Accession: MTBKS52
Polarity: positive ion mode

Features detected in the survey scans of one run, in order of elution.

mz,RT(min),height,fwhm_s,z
260.150,1.97,5.6e1,4,-
121.065,1.97,2.1e1,7,-
449.200,1.97,1.7e1,3,-
270.094,1.98,7.9e1,4,-
410.990,1.98,1.4e1,4,-
158.962,2.00,4.6e1,6,-
141.962,2.00,4.6e1,5,-
780.249,2.02,8.0e1,4,-
233.144,2.02,4.6e1,4,-
781.240,2.02,3.0e1,4,-
258.129,2.03,5.2e1,4,-
288.184,2.03,2.6e1,5,-
474.188,2.04,2.1e1,4,-
284.086,2.05,6.2e1,4,-
152.059,2.05,7.9e1,5,-
241.145,2.10,3.5e1,3,-
221.083,2.10,1.4e1,4,-
171.028,2.12,5.7e1,4,-
153.020,2.12,2.3e1,4,-
186.953,2.13,2.3e1,3,-
158.964,2.14,5.9e1,6,-
422.082,2.15,7.3e1,4,-
203.134,2.16,2.6e1,3,-
158.004,2.17,2.8e1,11,-
130.970,2.19,3.8e1,5,-
481.073,2.19,2.8e1,4,-
158.959,2.20,6.1e1,7,-
241.145,2.20,2.2e1,4,-
113.967,2.24,4.9e1,24,-
186.958,2.24,1.8e1,8,-
151.095,2.26,2.9e1,3,-
296.105,2.27,3.3e1,4,-
335.112,2.27,5.7e1,3,-
358.197,2.27,2.9e1,4,-
209.043,2.28,2.6e1,4,-
166.083,2.29,1.5e1,5,-
356.002,2.31,2.2e1,6,-
388.199,2.32,3.1e1,4,-
286.129,2.33,5.2e1,3,-
128.956,2.33,4.3e1,6,-
158.960,2.37,7.1e1,14,-
297.104,2.37,1.7e1,5,-
217.147,2.39,7.2e1,4,-
141.961,2.39,4.6e1,43,-
305.105,2.41,8.3e1,3,-
321.079,2.41,7.2e1,3,-
328.183,2.42,4.7e1,4,-
121.089,2.43,2.8e1,3,-
111.021,2.44,1.5e1,9,-
187.057,2.44,2.0e1,3,-
281.097,2.45,2.5e1,4,-
158.001,2.46,2.9e1,17,-
138.058,2.46,1.4e1,3,-
130.970,2.47,4.8e1,20,-
417.199,2.47,2.0e1,3,-
215.130,2.49,3.7e1,5,-
116.073,2.49,3.8e1,4,-
573.037,2.51,1.9e1,5,-
158.006,2.52,2.2e1,3,-
534.171,2.54,3.5e1,3,-
107.057,2.54,2.1e1,5,-
103.058,2.55,5.2e1,3,-
107.051,2.55,2.9e1,4,-
333.187,2.56,1.6e1,5,-
186.957,2.57,1.7e1,3,-
398.119,2.58,2.2e1,4,-
158.962,2.59,7.4e1,10,-
434.136,2.59,6.3e1,7,-
344.064,2.59,6.1e1,4,1
113.968,2.59,5.3e1,19,-
128.954,2.59,3.9e1,19,-
745.308,2.59,3.7e1,6,1
338.085,2.59,3.6e1,5,-
195.122,2.59,1.6e1,4,-
375.164,2.60,2.0e1,5,-
114.973,2.60,1.4e1,5,-
369.979,2.64,7.9e1,3,-
169.047,2.64,3.4e1,5,-
137.023,2.64,2.3e1,3,-
308.076,2.64,1.9e1,3,-
370.982,2.65,5.0e1,3,-
385.095,2.65,3.2e1,3,-
157.134,2.65,1.8e1,3,-
483.153,2.66,3.3e1,3,-
132.109,2.66,1.4e1,4,-
613.214,2.66,2.9e1,3,-
433.163,2.67,2.9e1,4,-
186.955,2.69,2.4e1,4,-
202.104,2.70,6.5e1,2,-
130.968,2.71,5.0e1,27,-
422.131,2.71,1.8e1,3,-
111.025,2.72,2.0e1,13,-
128.955,2.73,3.9e1,10,-
201.121,2.73,3.8e1,3,-
290.158,2.73,3.5e1,4,-
531.142,2.73,1.7e1,5,-
177.056,2.75,2.8e1,3,-
171.023,2.75,1.7e1,6,-
316.170,2.77,1.6e1,5,-
308.080,2.77,3.7e1,4,-
